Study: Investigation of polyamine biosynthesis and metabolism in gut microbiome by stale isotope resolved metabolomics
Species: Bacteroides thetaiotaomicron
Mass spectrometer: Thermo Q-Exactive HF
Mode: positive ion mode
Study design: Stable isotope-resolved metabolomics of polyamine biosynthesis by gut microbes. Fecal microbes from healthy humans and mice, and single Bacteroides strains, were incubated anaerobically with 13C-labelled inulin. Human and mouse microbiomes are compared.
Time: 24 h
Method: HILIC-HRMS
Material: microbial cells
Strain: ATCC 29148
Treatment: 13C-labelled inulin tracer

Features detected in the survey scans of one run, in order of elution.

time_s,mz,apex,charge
335,116.084,2.8e5,-
336,169.058,4.7e5,-
336,286.310,4.2e5,-
337,132.015,1.5e6,-
337,283.115,8.3e5,-
337,204.098,7.8e5,-
337,97.076,5.3e5,-
337,146.027,4.6e5,-
337,384.187,2.6e5,-
337,132.113,8.0e5,-
337,132.190,7.4e5,-
337,383.203,5.6e5,-
337,304.872,4.7e5,-
337,344.192,2.7e5,-
338,133.099,2.5e6,-
338,217.097,1.3e6,-
338,131.933,8.9e5,-
338,164.038,4.6e5,-
338,231.170,2.9e5,-
339,359.265,2.4e6,1
339,278.171,8.0e5,-
339,341.157,7.3e5,-
339,293.145,6.4e5,-
339,261.156,3.7e5,-
339,347.192,3.6e5,-
339,305.145,3.5e5,-
339,246.181,2.8e5,-
339,127.050,2.6e5,-
339,132.111,1.5e6,-
339,445.204,3.0e5,-
340,263.196,8.2e5,-
340,131.663,1.0e6,-
340,229.118,3.0e5,-
341,248.124,2.6e6,1
341,156.077,9.8e5,-
341,267.109,9.7e5,-
341,275.135,7.0e5,-
341,204.123,4.5e5,-
341,162.076,4.5e5,-
341,110.072,3.3e5,-
341,221.092,3.2e6,1
341,148.060,3.1e6,-
341,319.161,9.2e5,-
341,90.055,4.9e5,-
341,173.128,4.2e5,-
341,75.032,3.3e5,-
341,455.224,3.2e5,-
341,212.103,2.7e5,-
341,253.137,2.5e5,-
342,216.098,5.6e5,-
343,542.257,7.0e5,-
343,152.070,3.1e5,-
344,61.040,3.6e5,-
344,212.103,2.6e5,-
344,207.098,2.1e6,-
345,172.108,3.3e5,-
346,89.071,2.8e5,-
347,104.071,1.4e6,-
347,243.145,1.1e6,-
347,471.219,6.4e5,-
347,132.119,3.1e5,-
347,132.083,3.1e5,-
347,470.440,2.3e6,-
347,218.113,2.1e6,1
347,111.044,8.9e5,-
347,214.101,4.6e5,-
347,302.134,4.4e5,-
347,258.279,4.0e5,-
347,86.061,2.7e5,-
348,132.015,1.2e6,-
348,139.098,4.3e5,-
348,384.187,2.5e5,-
350,104.053,1.4e6,-
350,151.123,3.0e5,-
352,132.207,1.1e6,-
352,131.998,9.0e5,-
352,132.271,3.3e5,-
353,87.100,3.3e6,-
353,269.161,9.6e5,-
353,90.055,5.3e5,-
353,471.443,4.4e5,-
353,429.209,3.5e5,-
353,227.139,3.0e5,-
353,430.302,2.9e5,-
353,287.171,2.7e5,-
353,696.330,2.6e5,-
354,388.182,1.2e6,-
354,440.753,8.7e5,2
354,138.122,3.6e5,-
354,316.162,3.3e5,-
354,330.202,3.1e5,-
354,130.159,2.9e5,-
354,132.089,2.8e5,-
354,304.300,2.8e5,-
354,132.188,1.6e6,-
354,134.106,1.5e6,-
354,134.109,8.1e5,-
356,132.097,3.3e6,-
356,115.087,2.3e6,-
356,61.012,5.9e5,-
